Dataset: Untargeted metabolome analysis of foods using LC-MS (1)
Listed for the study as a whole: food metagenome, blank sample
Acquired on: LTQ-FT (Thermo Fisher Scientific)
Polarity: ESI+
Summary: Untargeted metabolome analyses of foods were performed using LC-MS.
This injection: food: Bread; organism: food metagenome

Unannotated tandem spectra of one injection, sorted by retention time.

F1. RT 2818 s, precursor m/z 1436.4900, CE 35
mz,intensity
927.338,999
1281.780,280
1029.454,238
1273.390,198
1322.140,175
1354.109,164
514.356,152
627.750,128
643.545,105
945.722,104

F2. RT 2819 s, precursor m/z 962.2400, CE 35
mz,intensity
932.800,999
944.600,668
945.582,445
653.537,419
918.893,385
640.781,355
923.523,347
943.548,344
844.465,248
873.749,223
842.800,222
845.210,199
922.033,184
913.131,169
924.993,164
765.423,160
681.385,158
634.125,155

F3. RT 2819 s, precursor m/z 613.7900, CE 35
mz,intensity
569.985,999
389.479,395
597.281,319
603.983,308
540.353,240
356.308,180
596.416,169
354.210,95
346.380,92

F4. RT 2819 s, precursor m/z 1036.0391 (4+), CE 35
mz,intensity
1238.496,999
1972.964,731
1976.111,516
1997.708,500
1931.228,467
1985.726,460
1955.814,421
1944.062,313
1954.076,213
1948.273,193
1950.587,188
1189.292,186
1921.602,156
1990.969,151
1940.518,141
1995.676,132
1954.848,115
1994.621,108

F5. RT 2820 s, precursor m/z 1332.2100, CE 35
mz,intensity
1158.551,999
660.181,765
781.217,602
1314.887,399
537.719,392
1176.056,383
1019.720,336
713.263,305
1114.310,285
1246.895,264
369.230,242
792.859,229

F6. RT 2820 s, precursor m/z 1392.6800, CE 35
mz,intensity
1235.753,999
1374.600,677
520.311,379
1208.615,369
396.882,329
1143.501,326
554.987,243
955.831,169
1295.729,156

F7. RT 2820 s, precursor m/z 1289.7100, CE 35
mz,intensity
957.402,999
388.338,760
921.419,526
856.961,485
1271.697,287
1238.245,149

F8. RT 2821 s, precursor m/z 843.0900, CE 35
mz,intensity
832.408,999
680.451,617
789.329,420
808.759,346
801.921,343
346.406,326
825.397,313
798.398,304
488.090,283
745.868,249
828.618,237
805.729,235
764.757,189
525.393,186
664.819,183
332.788,169
688.174,162
467.294,155

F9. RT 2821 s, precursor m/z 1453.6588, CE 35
mz,intensity
947.069,999
1410.691,522
1435.872,257
1197.762,233
468.001,227
1270.520,191
1425.746,154
562.934,132
956.945,127
532.377,105
1310.311,86

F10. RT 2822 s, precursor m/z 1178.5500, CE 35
mz,intensity
815.541,999
1033.601,843
781.600,834
618.316,427
955.665,279
1106.950,278
762.979,276
921.576,246

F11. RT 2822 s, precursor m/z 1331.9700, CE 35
mz,intensity
421.925,999
1233.343,943
775.715,419
1256.269,287
1313.885,240
397.907,171
804.202,131
1109.497,124
1289.708,116
1121.858,95

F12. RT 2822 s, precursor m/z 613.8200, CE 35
mz,intensity
372.186,999
495.029,938
257.113,693
462.324,631
500.281,622
555.941,606
585.101,551
523.286,539
577.531,489
573.228,456
610.213,405
457.230,327
569.762,283
488.254,233
375.113,217
513.307,183
587.252,178

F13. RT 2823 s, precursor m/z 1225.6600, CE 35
mz,intensity
681.306,999
614.971,500

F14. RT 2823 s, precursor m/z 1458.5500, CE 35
mz,intensity
623.399,999
603.492,792
1140.580,557
1404.521,519
1218.653,376
1440.743,357
555.051,327
943.459,280
1296.093,239

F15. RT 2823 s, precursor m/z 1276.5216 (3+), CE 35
mz,intensity
1986.568,999
1783.007,791
1921.496,768
1950.932,603
1961.611,602
1967.329,587
1991.021,584
1956.525,427
1995.484,368
1958.726,319
1803.097,293
1997.787,280
1970.406,189
1955.590,173
1998.872,168
1936.871,154
1896.441,149
1982.936,145

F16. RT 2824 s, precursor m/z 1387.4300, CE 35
mz,intensity
1141.796,999
1369.136,797
1343.479,460
1007.660,422
698.379,352
900.157,338
1365.928,338
871.498,288
947.197,174

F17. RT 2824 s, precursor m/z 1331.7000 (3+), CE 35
mz,intensity
1966.175,999
1986.497,936
1974.654,500
1989.625,500
1944.712,308
1982.048,293
1976.589,225
1995.313,189
1816.344,162
1937.500,110
1994.238,109
1903.733,84
1997.490,78
1979.519,73
1934.282,62
1802.437,51
1928.578,49
1931.641,47

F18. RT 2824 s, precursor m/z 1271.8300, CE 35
mz,intensity
827.720,999
1241.138,849
908.369,581
1038.460,571
652.289,399
916.334,387
1178.245,344
681.923,328
1073.744,287
809.984,268
1137.643,256
746.440,254
542.388,247
1066.257,221
830.835,185
451.510,184
648.055,171
798.753,159

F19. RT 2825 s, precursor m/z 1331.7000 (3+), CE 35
mz,intensity
1985.259,999
1979.665,864
1966.194,535
1972.250,138
1922.555,100
1999.952,76
1934.680,72
1810.658,70
1956.479,63
1989.060,58
1913.008,53
1896.158,52
1967.804,47
1993.635,46
1865.877,46
1950.016,41
1969.667,39
1895.179,33

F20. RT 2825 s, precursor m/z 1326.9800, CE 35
mz,intensity
1263.459,999
1156.165,750
1099.465,732
1256.172,716
1194.412,558
1264.521,450
1199.831,430
1169.961,416
1213.645,311
1043.528,138
1318.395,106

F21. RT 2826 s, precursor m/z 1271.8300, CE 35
mz,intensity
1245.025,999
942.519,911
906.897,568
655.658,514
832.840,415
1189.396,378
690.473,334
616.468,292
1204.154,257
1140.369,229
1249.334,192
1144.495,184
927.631,181
710.353,172
1120.196,168
1231.863,167
720.387,156
944.938,145

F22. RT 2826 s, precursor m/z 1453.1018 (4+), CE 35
mz,intensity
1934.437,999
1968.906,269
1975.537,181
1980.530,180
1955.583,173
1940.759,139
1954.545,134
1840.366,109
1876.256,108
1993.664,103
1913.753,101
1931.122,100
1976.647,85
1869.270,67
1995.544,66
1898.905,64
1949.683,63
1970.892,61

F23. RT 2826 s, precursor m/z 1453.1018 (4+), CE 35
mz,intensity
1986.679,999
1960.423,527
1969.565,349
1983.317,280
1976.320,223
1959.037,127
1973.770,109
1987.916,68
1996.549,64
1964.843,62
1905.595,61
1876.356,59
1915.889,57
1968.736,48
1981.675,41
1917.115,41
1908.736,34
1978.269,32

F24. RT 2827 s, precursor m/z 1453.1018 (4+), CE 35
mz,intensity
1993.273,999
1971.939,976
1932.938,879
1978.679,719
1935.396,445
1985.411,234
1951.870,198
1962.116,146
1931.202,128
1844.497,91
1835.365,78
1994.005,70
1939.613,65
1882.334,63
1909.851,62
1924.014,56
1877.355,47
1968.527,39

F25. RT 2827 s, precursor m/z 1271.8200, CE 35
mz,intensity
795.440,999
857.941,641
1219.506,617
797.286,612
600.878,567
1241.931,529
1136.733,495
1141.498,371
1183.856,369
622.340,362
1039.535,321
760.454,269
765.434,249
1253.668,246
1045.919,203
1254.360,175
1051.924,157
523.782,120

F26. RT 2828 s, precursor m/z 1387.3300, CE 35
mz,intensity
1178.500,999
807.371,886
1313.122,762
1370.699,602
1224.853,311

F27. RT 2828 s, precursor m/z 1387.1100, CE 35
mz,intensity
1340.514,999
1369.993,992
873.638,825
1359.007,621
1207.943,391
512.065,373
636.891,343
1250.292,228
1245.800,192

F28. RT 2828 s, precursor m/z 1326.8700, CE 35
mz,intensity
1178.473,999
1171.158,972
1255.854,894
1051.748,857
773.135,708
1298.826,400
1215.863,266

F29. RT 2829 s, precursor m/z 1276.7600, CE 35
mz,intensity
1070.705,999
1187.208,973
590.166,951
1193.434,782
904.598,690
1054.696,496
1005.118,442
837.572,424
713.504,407
1152.952,339
1085.905,302
1008.698,299
1103.540,298
1109.730,238
779.803,215
707.219,191
972.918,180
1142.993,167

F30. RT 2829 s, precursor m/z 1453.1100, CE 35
mz,intensity
1419.081,999
685.906,400

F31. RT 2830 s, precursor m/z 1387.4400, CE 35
mz,intensity
1061.314,999
1369.838,619
1147.311,559
1181.909,449
1174.623,421
1370.747,375
921.708,356
905.842,336

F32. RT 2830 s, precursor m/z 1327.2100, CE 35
mz,intensity
1256.034,999
1032.462,944
832.501,857
1308.461,617
980.540,433
794.906,415
472.566,411
1154.460,384
1309.738,342
1116.824,202
1219.937,144

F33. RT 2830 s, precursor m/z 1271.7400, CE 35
mz,intensity
1243.828,999
483.750,975
806.981,779

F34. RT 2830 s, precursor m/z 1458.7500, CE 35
mz,intensity
1445.066,999
1217.772,956
918.417,532
1428.101,406
1216.861,356
1090.002,235
992.166,218
1264.291,205
1339.002,187
1013.676,132
975.674,117
434.429,117
1012.714,117

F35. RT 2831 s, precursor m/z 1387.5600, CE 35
mz,intensity
835.401,999
911.933,667
1274.535,552
1369.837,522
1280.200,432
1171.774,330
1359.279,312
1074.300,294
1003.677,272
1058.334,178
1221.524,153

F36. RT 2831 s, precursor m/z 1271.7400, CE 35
mz,intensity
445.315,999
562.503,916
847.519,854
955.667,830
979.054,685
787.383,611
1232.995,605
898.151,591
1010.557,580
823.897,517
1053.097,472
590.497,457
827.410,449
524.217,435
804.578,422
936.459,353
833.649,308
1109.518,280

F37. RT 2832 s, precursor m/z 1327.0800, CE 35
mz,intensity
1253.158,999
1178.601,791
591.928,645
1248.444,417
1199.045,187

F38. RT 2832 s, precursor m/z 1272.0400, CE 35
mz,intensity
507.365,999
1230.056,614
661.109,597
1168.431,579
1258.180,520
606.040,484
709.087,478
982.723,472
1175.001,463
1108.138,408
723.375,399
737.593,376
601.354,354
770.918,320
446.310,316
1199.002,309
731.425,308
946.817,304

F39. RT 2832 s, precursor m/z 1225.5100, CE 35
mz,intensity
1158.336,999
1087.729,497
1196.742,430
1181.750,419
1159.778,301
1131.569,299
954.597,249
718.792,246
805.555,226
631.257,221
1207.733,174
1003.320,126
550.076,121
446.891,111
999.449,101
1093.031,95
373.183,67
937.325,67

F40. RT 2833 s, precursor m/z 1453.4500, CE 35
mz,intensity
1435.950,999
1408.948,820
1063.156,403
1329.756,398
889.764,346
1324.767,231
1048.793,226
1434.925,160
853.421,121
934.987,121

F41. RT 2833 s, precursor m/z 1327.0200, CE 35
mz,intensity
1281.666,999
1097.374,879
541.464,804
1309.571,714
1157.555,654
615.135,503
774.750,466
1213.556,328
1039.615,313
1298.596,299
1085.805,253
1282.476,250
1308.770,232
499.343,215
1243.261,115

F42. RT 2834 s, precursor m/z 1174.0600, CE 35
mz,intensity
1091.394,999
708.045,543
985.805,375
834.067,352
921.539,310
912.846,296
1138.187,260
1101.612,221
1121.735,197
1146.728,137
330.684,122
599.192,118
1155.700,115
579.542,111
779.929,109
1057.224,104
946.046,104
350.855,70

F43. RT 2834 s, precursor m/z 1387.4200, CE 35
mz,intensity
1255.609,999
1241.497,867
1273.910,774
1358.653,538
891.569,504
599.248,335
1353.026,285
1126.641,217
1369.010,183
1369.666,150

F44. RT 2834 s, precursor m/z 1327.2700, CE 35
mz,intensity
1308.792,999
726.449,953
1195.621,869
1128.820,797
925.543,446
920.373,383
1299.001,292
1131.177,250

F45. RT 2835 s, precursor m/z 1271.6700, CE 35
mz,intensity
879.420,999
1157.572,976
1193.812,755
1227.877,686
1010.585,356
1267.935,215
1188.795,210

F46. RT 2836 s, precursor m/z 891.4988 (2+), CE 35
mz,intensity
1052.699,999
825.950,973
1361.842,703
826.576,627
1440.790,619
995.692,489
730.393,447
1053.789,439
1139.632,407
1441.801,379
799.631,377
681.429,266
787.458,238
1165.904,237
996.770,198
874.018,196
812.101,195
746.055,194

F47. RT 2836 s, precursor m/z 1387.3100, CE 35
mz,intensity
1363.829,999
1239.589,671
1358.827,492
1156.105,365
1232.016,344
526.548,316
707.401,309
841.945,251
1371.039,214
816.601,165

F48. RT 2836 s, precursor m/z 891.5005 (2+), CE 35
mz,intensity
826.028,999
1052.604,904
1440.874,696
1361.833,507
995.641,376
799.600,334
730.523,180
1165.595,180
1139.641,165
1490.952,156
983.554,154
746.119,120
681.507,115
787.602,111
873.932,110
617.548,84
421.151,83
643.406,76

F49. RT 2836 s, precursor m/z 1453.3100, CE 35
mz,intensity
1413.285,999
1422.891,631
1354.265,559
1355.131,446
1249.027,341
602.600,233
1435.397,152
1436.834,129
1341.664,112
939.778,96
1377.308,89
1287.024,77
796.609,55

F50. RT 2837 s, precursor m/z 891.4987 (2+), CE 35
mz,intensity
826.217,999
1052.718,740
1440.783,550
1361.863,425
1053.761,347
995.658,328
730.340,311
681.616,296
1165.735,295
1139.703,293
1362.917,289
799.523,278
1441.786,270
787.440,236
983.522,219
874.381,170
421.136,139
996.652,116

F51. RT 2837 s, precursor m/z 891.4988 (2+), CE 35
mz,intensity
1052.618,999
825.919,892
1361.867,627
1440.717,537
873.908,454
799.529,271
730.541,262
681.559,255
1165.895,210
1034.809,209
995.772,198
1139.807,176
826.693,164
983.799,137
996.945,132
983.164,121
745.928,120
848.312,117

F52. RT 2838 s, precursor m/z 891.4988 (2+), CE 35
mz,intensity
826.309,999
1052.699,630
1441.782,512
1053.765,488
827.003,419
1362.888,395
1440.742,305
1442.776,285
730.434,284
1166.707,258
682.001,256
995.655,250
1165.818,227
799.657,203
787.497,181
342.056,158
731.314,156
1363.887,156

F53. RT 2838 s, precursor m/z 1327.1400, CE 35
mz,intensity
1286.661,999
1306.875,660
1215.773,546
1013.106,408
679.362,358
868.952,323
1088.716,249
1298.563,247
1308.490,221
1240.011,207
1212.843,187
1245.322,185
1113.822,153
538.795,148
1210.163,140
1091.485,113
1010.595,102
1070.212,101

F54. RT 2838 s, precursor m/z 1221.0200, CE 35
mz,intensity
1090.145,999
990.117,793
1106.699,389
946.999,376
1202.604,356
1013.476,334
867.588,298
890.132,229
1048.656,221
1050.397,200
778.296,195
1174.535,171
975.524,167
1109.153,161
766.235,150
438.282,131
1197.551,130
1176.171,120

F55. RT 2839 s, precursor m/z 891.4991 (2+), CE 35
mz,intensity
1052.672,999
826.000,895
1440.730,612
1361.841,591
730.344,536
826.645,452
1053.768,452
1441.766,421
1362.855,397
995.534,385
1165.790,369
1139.650,290
799.542,254
681.426,247
787.293,225
817.399,215
996.695,186
1166.751,185

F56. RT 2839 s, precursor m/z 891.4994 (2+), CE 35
mz,intensity
1440.771,999
1052.637,858
1361.740,759
826.075,741
1165.767,510
583.565,313
674.084,209
730.599,195
799.545,195
995.666,190
342.203,172
609.959,152
787.328,151
1726.779,136
702.394,134
498.310,131
1139.713,129
815.518,114

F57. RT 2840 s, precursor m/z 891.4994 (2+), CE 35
mz,intensity
826.250,999
1052.726,615
1053.696,506
1362.887,416
1441.861,385
1361.866,353
1440.820,335
730.474,322
681.702,291
995.713,237
1165.821,201
799.627,196
827.086,192
1139.540,186
746.278,181
800.664,148
996.734,147
1166.752,142

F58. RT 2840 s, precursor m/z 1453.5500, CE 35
mz,intensity
1427.388,999
1178.065,444
1119.784,169
791.703,124
1333.515,120
1300.565,117
725.455,110

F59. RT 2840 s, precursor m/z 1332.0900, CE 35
mz,intensity
1315.934,999
1287.839,931
1121.698,685
842.940,519
1289.810,438
1314.404,407
1203.742,357
848.751,347
1030.684,320
620.432,285
856.572,274
1218.743,261
832.350,179
860.635,159
583.218,132

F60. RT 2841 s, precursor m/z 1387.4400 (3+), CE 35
mz,intensity
1975.354,999
1982.780,486
1940.559,148
1947.371,146
1929.819,107
1979.821,107
1896.805,95
1954.783,85
1953.790,63
1951.857,59
1862.713,56
1973.340,49
1990.432,37
1907.474,30
1928.052,29
1936.941,26
1900.161,23
1972.154,23

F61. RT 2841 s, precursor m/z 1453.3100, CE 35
mz,intensity
1431.083,999
1018.555,377
513.950,142
958.544,69
939.644,57

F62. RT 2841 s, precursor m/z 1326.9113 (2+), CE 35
mz,intensity
1994.092,999
1945.830,590
1947.464,415
1927.762,402
1982.043,330
1990.271,267
1932.767,263
1938.516,245
1995.797,233
1969.362,190
1990.873,163
1993.359,154
1987.498,145
1792.514,120
1984.102,109
1885.391,100
1960.574,97
1915.776,94

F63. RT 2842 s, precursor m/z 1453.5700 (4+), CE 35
mz,intensity
1972.373,999
1999.954,980
1952.731,889
1981.078,571
1987.600,479
1982.678,450
1942.988,301
1973.746,249
1988.941,185
1952.127,158
1931.563,142
1944.499,129
1978.193,110
1976.198,101
1896.948,91
1889.095,85
1947.920,84
1898.684,79

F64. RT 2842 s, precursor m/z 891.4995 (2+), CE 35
mz,intensity
826.617,999
1053.733,581
1052.734,549
1441.860,500
1362.873,436
730.378,320
1166.818,237
1440.764,230
746.241,230
826.016,214
995.625,199
874.511,197
1361.858,189
788.491,171
996.740,171
799.573,167
682.148,162
1165.708,160

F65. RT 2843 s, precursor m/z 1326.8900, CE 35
mz,intensity
1312.379,999
705.054,830
852.611,600
458.948,543
1105.937,378
1308.739,343
1197.712,275
809.443,182
1182.666,182
688.335,144

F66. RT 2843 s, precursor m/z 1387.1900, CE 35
mz,intensity
1211.596,999
1368.650,872
1378.031,558
1014.422,353
1190.828,319
560.828,195

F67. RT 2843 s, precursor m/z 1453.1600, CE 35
mz,intensity
1240.501,999
1306.906,739
1435.615,478
1099.672,454
1383.000,388
1369.733,185

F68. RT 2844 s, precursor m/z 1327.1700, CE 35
mz,intensity
1310.278,999
1210.874,987
870.378,709
833.066,705
1246.614,529
1184.454,510
901.227,479
1237.581,473
1241.759,442
1259.034,432
1170.197,395
1267.391,263
1282.104,144
1248.449,132
1288.199,132
1157.590,125

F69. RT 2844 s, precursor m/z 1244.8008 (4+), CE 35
mz,intensity
1582.891,999
1954.973,256
1231.415,245
1539.878,198
1577.123,166
1929.337,161
1576.307,140
1571.081,127
1207.200,127
1187.067,111
1859.483,101
1226.889,98
1726.047,90
1186.416,83
1573.220,73
1443.482,71
1211.487,69
1501.695,68

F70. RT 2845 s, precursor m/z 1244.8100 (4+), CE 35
mz,intensity
1582.782,999
1947.469,683
1576.747,250
1903.282,227
1981.685,197
1815.916,179
1570.500,167
1228.580,155
1986.131,152
1948.936,131
1961.048,119
1206.964,109
1192.820,106
1501.505,104
1966.528,96
1186.678,92
1208.258,85
1828.279,84

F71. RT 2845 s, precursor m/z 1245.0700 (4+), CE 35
mz,intensity
1582.878,999
1577.008,289
1570.964,253
1937.392,218
1922.615,215
1973.656,202
1999.210,179
1231.351,139
1938.836,127
1992.701,121
1793.508,119
1540.150,111
1539.404,106
1212.083,105
1443.312,93
1952.166,91
1227.021,90
1186.647,87

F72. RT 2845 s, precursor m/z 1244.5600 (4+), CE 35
mz,intensity
1979.877,999
1984.165,786
1966.818,602
1995.335,576
1973.512,487
1992.166,442
1876.464,286
1992.855,234
1576.833,204
1971.390,175
1957.924,157
1844.234,156
1540.141,141
1443.215,107
1997.703,102
1190.862,87
1911.731,80
1961.990,80

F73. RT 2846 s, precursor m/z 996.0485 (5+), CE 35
mz,intensity
1994.838,999
1936.238,530
1975.855,378
1959.561,228
1991.292,213
1998.775,137
1955.094,121
1997.445,85
1952.921,79
1794.821,68
1999.913,67
1992.106,57
1996.176,45
1986.849,39
1987.519,37
1961.767,36
1984.782,34
1962.551,30

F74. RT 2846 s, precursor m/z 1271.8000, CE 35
mz,intensity
1245.432,999
1182.504,832
1257.678,739
1211.472,688
1254.222,567
1206.811,420
971.223,411
1241.680,374
880.177,371
1078.878,349
831.441,316
1179.105,303
1010.649,213
1019.690,182
1157.639,154
1004.908,150
1255.137,141
718.364,135
